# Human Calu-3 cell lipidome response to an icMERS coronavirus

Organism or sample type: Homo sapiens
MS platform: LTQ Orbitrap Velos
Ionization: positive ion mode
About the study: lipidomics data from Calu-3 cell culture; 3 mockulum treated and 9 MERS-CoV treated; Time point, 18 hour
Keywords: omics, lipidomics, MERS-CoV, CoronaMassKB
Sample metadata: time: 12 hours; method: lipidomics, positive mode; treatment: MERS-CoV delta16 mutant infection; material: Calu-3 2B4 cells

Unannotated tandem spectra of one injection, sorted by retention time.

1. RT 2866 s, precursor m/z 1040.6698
S [over 20%] at m/z 1022.6663, 536.6038.
M [5 to 20%] at m/z 1023.5685, 966.7225, 956.5008, 955.4695, 894.6152, 878.7117, 860.6296, 698.6687, 554.6183.
W [up to 5%] at m/z 1018.7216, 989.7181, 982.7232, 979.9899, 957.7491, 939.2844, 929.8569, 925.6290, 896.7133, 881.7141, 870.5227, 836.5368, 828.6880, 717.4214, 667.3312, 518.5899, 239.2103.

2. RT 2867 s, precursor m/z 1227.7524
S [over 20%] at m/z 1209.8000, 1191.9662, 1170.2738, 1169.2041, 1167.8379, 1145.2727, 1142.7145, 1111.7856, 1096.8873, 1078.1909, 1065.9999, 1029.6809, 1017.1082, 1000.5856, 936.6137, 914.6868, 912.9003, 871.6708, 865.8218, 862.9902, 859.4080, 838.8508, 820.4697, 809.8360, 657.3547, 437.3463.
M [5 to 20%] at m/z 1198.3190, 917.6706.

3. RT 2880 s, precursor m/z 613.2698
S [over 20%] at m/z 596.1800, 340.0490, 327.3358, 239.2003.
W [up to 5%] at m/z 594.2798.

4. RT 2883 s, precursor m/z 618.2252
S [over 20%] at m/z 600.6205, 599.5766, 559.4533, 558.3447.
M [5 to 20%] at m/z 606.2599, 601.4409, 581.5912, 576.7059, 569.8460, 560.3743, 544.4769, 543.3243, 529.5284, 519.4000, 515.5176, 475.7621, 455.4248, 431.4851, 335.2986, 319.3080, 292.1428, 265.1670, 195.0905, 180.9727.

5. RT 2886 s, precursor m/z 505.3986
S [over 20%] at m/z 497.0427, 488.4556, 487.5423.
M [5 to 20%] at m/z 455.3985, 445.2816, 415.3582, 365.1772, 347.3410, 207.2057.
W [up to 5%] at m/z 470.4514, 469.2769, 463.5156, 447.5227, 439.3684, 421.5110, 412.4483, 404.4107, 403.4235, 377.4199, 363.3211, 321.2003, 313.7624, 256.3001, 251.1553, 240.8400, 238.2892, 232.0892, 224.2046.

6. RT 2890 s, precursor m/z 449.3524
S [over 20%] at m/z 431.4592, 309.1995, 308.1941, 291.1543, 290.1458, 289.1198, 150.0716, 149.0038, 142.0657, 141.0744, 99.1160, 85.0577.
M [5 to 20%] at m/z 391.2895, 389.4317, 307.1696, 168.0455, 167.0717, 151.0177, 143.0484, 86.0958.
W [up to 5%] at m/z 432.4677, 430.3517, 413.3949, 407.2470, 393.3771, 387.3358, 337.3836, 169.0629.

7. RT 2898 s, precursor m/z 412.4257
S [over 20%] at m/z 395.3972, 394.4039, 301.1514.
M [5 to 20%] at m/z 377.4041, 376.4395, 370.3723, 368.3168, 342.3099, 300.3755, 267.2589, 218.0492, 217.0330.
W [up to 5%] at m/z 403.4151, 390.4166, 366.2891, 355.3300, 348.8399, 340.3993, 339.2804, 325.2112, 313.2867, 283.2463, 282.3244, 281.2423, 264.2312, 254.3067, 193.2151, 189.0183.

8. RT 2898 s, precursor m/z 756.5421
S [over 20%] at m/z 186.0779, 185.0770, 184.0734.
M [5 to 20%] at m/z 155.0106, 124.9999.
W [up to 5%] at m/z 339.2892, 187.0814, 98.9845.

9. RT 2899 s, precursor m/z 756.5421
S [over 20%] at m/z 739.5748, 698.5863, 339.3202, 184.9309, 183.9543.
M [5 to 20%] at m/z 740.6440, 715.5786, 699.4953, 697.5289, 683.7225, 617.5555, 616.6909, 616.0723, 603.5487, 563.5532, 503.1983, 429.0579, 419.2252, 281.0640, 265.2746, 186.0491.
W [up to 5%] at m/z 681.6027, 679.6696, 669.6965, 501.4700, 493.7018, 485.7332, 178.9585.

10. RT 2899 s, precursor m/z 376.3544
S [over 20%] at m/z 376.3550.
W [up to 5%] at m/z 306.9930, 228.9968, 222.1618, 161.1483, 109.1004, 103.9980, 101.0470, 96.8956.

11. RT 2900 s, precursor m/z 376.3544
S [over 20%] at m/z 359.3633, 358.3381, 222.2142.
M [5 to 20%] at m/z 357.2731, 348.1442, 341.3900, 340.3177, 331.3760, 320.3775, 318.3208, 317.1357, 316.2018, 302.2761, 300.9371, 287.8944, 271.2321, 270.3185, 261.3053, 257.3016, 255.2251, 244.2304, 236.2617, 217.2607, 201.0101, 152.1484, 145.1685, 123.0975, 109.1282.

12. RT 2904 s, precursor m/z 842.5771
S [over 20%] at m/z 824.7084, 783.7409, 768.6537.
M [5 to 20%] at m/z 825.5839, 807.7045, 784.7169, 782.7568, 770.6620, 767.8745, 755.3690, 741.6712, 726.6667, 719.7036, 700.7347, 684.6755, 657.8010, 546.3736, 504.5356, 487.4742, 393.0611, 283.0600, 184.1145.
W [up to 5%] at m/z 718.9125, 624.4276, 615.4221, 590.4098, 577.1805, 453.5292.

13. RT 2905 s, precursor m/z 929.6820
S [over 20%] at m/z 483.3440, 469.3271, 286.9904.
M [5 to 20%] at m/z 870.5299, 657.4618, 483.1845, 480.9407, 463.2207, 454.9501, 338.8379, 329.1724, 159.0178, 138.9462, 132.8979, 111.8469.
W [up to 5%] at m/z 601.1491, 181.8775.

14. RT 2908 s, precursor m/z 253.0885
S [over 20%] at m/z 235.1016, 211.0731, 196.0983, 194.9709, 193.0060, 59.0423.
M [5 to 20%] at m/z 236.2324, 217.0824, 207.1828, 197.0993, 177.0564, 175.0717, 168.9042, 138.1201, 123.1125.
W [up to 5%] at m/z 225.1671, 189.2229, 183.2019, 178.1471, 167.1445, 165.1368, 159.1338, 151.1723, 149.1392, 139.1245, 137.0812, 112.8964.

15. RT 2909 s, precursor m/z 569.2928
S [over 20%] at m/z 457.1694.
M [5 to 20%] at m/z 513.2319, 401.1070.

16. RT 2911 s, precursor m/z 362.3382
S [over 20%] at m/z 345.3811, 344.4012, 306.9024, 302.2613, 280.9405.
M [5 to 20%] at m/z 340.3304, 326.3680, 319.8687, 303.2212, 288.1129, 274.7395, 270.2518, 260.2076, 249.1285, 245.0546, 234.1378, 222.0939, 201.1779, 191.0987.

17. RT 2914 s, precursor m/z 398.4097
S [over 20%] at m/z 381.3316, 380.2997, 370.3782, 299.1288.
M [5 to 20%] at m/z 362.2960, 355.2842, 353.2133, 342.3687, 339.0825, 338.2676, 325.3235, 321.1477, 309.2656, 298.2898, 285.1445, 278.1275, 268.2848, 267.2859, 255.2128, 249.1638, 198.9657, 170.2125, 147.0718.
W [up to 5%] at m/z 357.2017, 340.2740, 337.2891, 328.7896, 100.1028.

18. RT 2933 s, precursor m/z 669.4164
S [over 20%] at m/z 652.4095, 651.6151, 611.4569, 609.7872.
M [5 to 20%] at m/z 650.7393, 633.5446, 627.0965, 613.4672, 612.2264, 607.9148, 593.5822, 581.7066, 547.5910, 535.5381, 508.8171, 498.6057, 489.6808, 483.5681, 469.4319, 467.4632, 440.3420, 365.4337, 311.3478, 253.3144, 237.2387.
W [up to 5%] at m/z 594.4570, 549.5752, 361.2800.

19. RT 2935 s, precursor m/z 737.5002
S [over 20%] at m/z 720.6892, 719.6945, 718.6155, 679.5497, 678.6799, 677.6867, 639.5894, 596.6459, 595.6349, 552.6456, 483.5124, 482.4095, 184.0907.
M [5 to 20%] at m/z 695.5873, 693.6456, 691.7111, 684.6842, 681.5906, 676.7356, 641.8060, 602.6132, 579.5761, 550.7858, 499.2651, 476.5013, 464.4756, 227.2047, 185.1594.

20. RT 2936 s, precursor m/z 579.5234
S [over 20%] at m/z 504.5554, 322.2935, 321.2839, 266.2148, 265.2242, 240.1886, 239.1844.
M [5 to 20%] at m/z 561.5886, 323.3009, 267.2952, 248.1963, 247.1872, 241.1711, 222.2178, 221.2096, 165.0961, 152.0595, 151.0377, 149.0003, 137.1082, 136.0690, 134.9968, 123.0391.

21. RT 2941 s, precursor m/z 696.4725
S [over 20%] at m/z 623.3953, 567.3242, 511.2632, 311.2944, 186.0786, 185.0772, 184.0735, 133.0846.
M [5 to 20%] at m/z 679.4365, 465.1285, 444.4415, 236.7370, 127.1106, 121.8634, 110.0160.

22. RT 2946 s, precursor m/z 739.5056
S [over 20%] at m/z 721.5353, 679.5281, 603.5787, 475.3942, 457.2929, 419.3492, 401.2351, 321.2720, 303.3047, 285.1999, 265.1862, 247.2232, 211.0079, 184.0386, 154.9007.
M [5 to 20%] at m/z 722.5382, 683.5527, 681.5511, 680.5466, 678.8281, 663.7170, 598.5140, 529.5654, 339.3768, 195.0937, 191.0928, 177.0731, 159.0316.

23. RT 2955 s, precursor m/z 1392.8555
S [over 20%] at m/z 1369.7715, 1347.4410, 1335.1226, 1333.1031, 1211.5033, 1204.9729, 1184.1163, 1166.8018, 1154.7727, 1134.0144, 1096.0220, 1043.5698, 1030.9625, 1009.1776, 1001.7057, 951.0010, 874.4786.
M [5 to 20%] at m/z 1364.0260, 1345.3787, 1289.8002, 1123.0708, 1032.7192, 882.6821, 859.5503, 816.7114, 636.2958, 608.5760, 550.5905.

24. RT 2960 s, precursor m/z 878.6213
S [over 20%] at m/z 860.7081, 536.5307.
M [5 to 20%] at m/z 861.7243, 819.6461, 554.5837.
W [up to 5%] at m/z 820.7179, 818.7472, 778.8063, 698.7239, 617.6758, 605.7227, 577.6018, 518.5469.

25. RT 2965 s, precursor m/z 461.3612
S [over 20%] at m/z 321.2268, 307.2104, 303.2226, 289.1215, 155.0910, 141.0758, 99.0732, 85.0574.
M [5 to 20%] at m/z 148.9826, 113.0569, 83.0888.
W [up to 5%] at m/z 287.0126, 167.0786.

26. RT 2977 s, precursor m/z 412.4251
S [over 20%] at m/z 394.4411.
M [5 to 20%] at m/z 395.3955, 352.3524, 301.2730.
W [up to 5%] at m/z 376.3752, 370.2768, 353.3934, 338.3749, 217.0163.

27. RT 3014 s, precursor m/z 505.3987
S [over 20%] at m/z 488.5721, 487.4848.
M [5 to 20%] at m/z 496.8230, 469.5410, 459.6801, 447.4644, 445.4655, 417.3326.
W [up to 5%] at m/z 497.5479, 477.5819, 473.5031, 463.5062, 451.5119, 449.4468, 446.4396, 443.4490, 423.2131, 411.3232, 377.6617, 351.3861, 309.2999, 265.1813, 222.0639, 195.2114, 123.1560.

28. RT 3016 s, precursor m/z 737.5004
S [over 20%] at m/z 679.4660, 639.5170, 183.9696.
M [5 to 20%] at m/z 719.6180, 185.0018.
W [up to 5%] at m/z 720.7330, 718.7334, 677.6058, 661.4624.

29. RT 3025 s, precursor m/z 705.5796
S [over 20%] at m/z 185.0771, 184.0735.
M [5 to 20%] at m/z 186.0779.
W [up to 5%] at m/z 124.9999.

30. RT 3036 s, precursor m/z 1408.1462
S [over 20%] at m/z 887.7988, 886.8679, 705.6548, 704.7358, 703.8881.
M [5 to 20%] at m/z 888.7390.
W [up to 5%] at m/z 718.7772, 717.7389, 686.7856, 685.7825.

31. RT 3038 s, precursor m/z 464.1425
S [over 20%] at m/z 431.0872, 361.0267, 343.0157, 341.0167, 149.0451.
M [5 to 20%] at m/z 360.0307, 359.0294, 342.0191, 151.0412, 147.0661.
W [up to 5%] at m/z 447.1232, 417.2739, 413.2731, 344.9926, 326.9858, 271.3170, 225.0571, 182.2135, 136.1743, 127.0130.

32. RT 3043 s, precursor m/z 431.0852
S [over 20%] at m/z 343.0155.
M [5 to 20%] at m/z 360.9922, 342.0725, 341.0417.
W [up to 5%] at m/z 360.0636, 359.0716.

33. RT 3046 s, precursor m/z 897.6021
S [over 20%] at m/z 880.8055, 879.7692, 839.7717, 811.8015, 799.8268, 712.7073, 703.7234, 682.6517, 637.7520, 283.1511.
M [5 to 20%] at m/z 863.6041, 854.8181, 841.5366, 837.7373, 825.6110, 810.8413, 738.6882, 713.7366, 704.7983, 615.7555, 585.4374, 558.4224, 554.9010, 529.4911, 506.7650, 427.4057, 343.3846, 227.2468.

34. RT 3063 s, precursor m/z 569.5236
S [over 20%] at m/z 569.5172, 551.5428.
M [5 to 20%] at m/z 552.4813, 550.7839, 547.2570, 519.6692, 513.4359, 511.4854, 509.4447, 429.2870.
W [up to 5%] at m/z 561.5347, 560.5316, 533.5675, 526.7151, 525.6050, 523.6157, 510.5321, 496.8059, 495.4776, 494.4082, 470.6788, 457.4650, 437.3727, 411.0145, 395.2902, 381.2893, 343.3087, 296.2128.

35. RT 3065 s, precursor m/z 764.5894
S [over 20%] at m/z 184.0736.
M [5 to 20%] at m/z 666.4606, 623.5052, 579.5281.
W [up to 5%] at m/z 185.0754.

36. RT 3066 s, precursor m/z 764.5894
S [over 20%] at m/z 706.6271, 579.6437.
M [5 to 20%] at m/z 666.6439, 623.5950, 578.6421, 577.6379, 183.9878.

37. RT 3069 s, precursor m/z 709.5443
S [over 20%] at m/z 186.0779, 185.0771, 184.0735.
M [5 to 20%] at m/z 124.9999.
W [up to 5%] at m/z 187.0815.

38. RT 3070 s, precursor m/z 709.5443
S [over 20%] at m/z 186.0226, 185.0248, 184.0215.
W [up to 5%] at m/z 186.9429.

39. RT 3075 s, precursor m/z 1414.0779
S [over 20%] at m/z 708.5586, 707.6255, 706.7637.
M [5 to 20%] at m/z 890.6566, 721.6212, 720.6276.
W [up to 5%] at m/z 1355.1360, 1354.0632, 889.6431, 722.6122.

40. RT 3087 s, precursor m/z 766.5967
S [over 20%] at m/z 707.4610, 583.4700, 184.0734, 146.9819.
M [5 to 20%] at m/z 668.4602, 625.5117, 561.4863, 185.0770.
W [up to 5%] at m/z 339.2801, 338.2766, 337.2735, 186.0777.

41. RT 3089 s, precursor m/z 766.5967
S [over 20%] at m/z 708.5928, 707.5677, 625.5828.
M [5 to 20%] at m/z 668.5637, 624.6359, 623.5771, 583.6326, 184.0003.
W [up to 5%] at m/z 749.7091, 748.6826, 728.6882, 706.5620, 584.5975.

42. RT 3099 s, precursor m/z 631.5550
S [over 20%] at m/z 347.3097, 346.3306, 345.3296, 290.2478.
M [5 to 20%] at m/z 613.6463, 574.6988, 557.6104, 556.6324, 341.3380, 328.3099, 289.2687, 272.2408, 271.2378, 268.2914, 267.2545, 215.1722, 203.1595, 202.2409, 201.1209, 189.1544, 187.1270, 175.0899, 173.0642, 164.1014, 163.1024, 161.0562, 159.0859, 145.0352.

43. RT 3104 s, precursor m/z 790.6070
S [over 20%] at m/z 732.5953, 649.5643, 605.5854, 183.9481.
M [5 to 20%] at m/z 772.5993, 692.5240, 604.5771, 603.6110.
W [up to 5%] at m/z 731.6685.

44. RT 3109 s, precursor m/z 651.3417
S [over 20%] at m/z 634.1497, 322.0021, 295.2608.
M [5 to 20%] at m/z 341.3148, 277.2401.
W [up to 5%] at m/z 632.3014, 595.4526.

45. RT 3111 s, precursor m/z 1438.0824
S [over 20%] at m/z 733.5898, 732.6158, 707.5996, 706.6171.
M [5 to 20%] at m/z 915.6543, 889.6810, 747.6459, 746.6167, 720.6224.
W [up to 5%] at m/z 1380.0635, 1379.0518, 916.6774, 890.7300, 721.6152.

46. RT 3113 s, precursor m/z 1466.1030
S [over 20%] at m/z 734.6149, 733.6499, 732.7088.
M [5 to 20%] at m/z 1407.1337, 916.7095, 748.7305, 747.6696, 746.6449.
W [up to 5%] at m/z 917.6808, 915.7465.

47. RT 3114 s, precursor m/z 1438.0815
S [over 20%] at m/z 732.6615, 706.6637.
M [5 to 20%] at m/z 1379.1868, 915.7037, 889.6754, 746.6804, 720.6862.
W [up to 5%] at m/z 733.6510, 707.6537.

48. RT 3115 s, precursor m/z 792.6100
S [over 20%] at m/z 184.0735.
M [5 to 20%] at m/z 609.4852, 587.5060, 185.0769, 146.9819.
W [up to 5%] at m/z 733.4841, 651.5247, 186.0784, 124.9999.

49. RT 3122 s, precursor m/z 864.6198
S [over 20%] at m/z 806.6337, 540.5794.
M [5 to 20%] at m/z 846.6751, 702.6118, 679.6422, 653.7192, 522.5686.
W [up to 5%] at m/z 805.8427, 763.5963.

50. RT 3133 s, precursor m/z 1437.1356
S [over 20%] at m/z 915.6368, 732.6055, 705.6327.
M [5 to 20%] at m/z 746.6344.
W [up to 5%] at m/z 916.6265, 733.5985, 719.6934, 706.6110.

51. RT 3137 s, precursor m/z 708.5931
S [over 20%] at m/z 186.0780, 185.0772, 184.0736.
M [5 to 20%] at m/z 125.0000.
W [up to 5%] at m/z 187.0815.
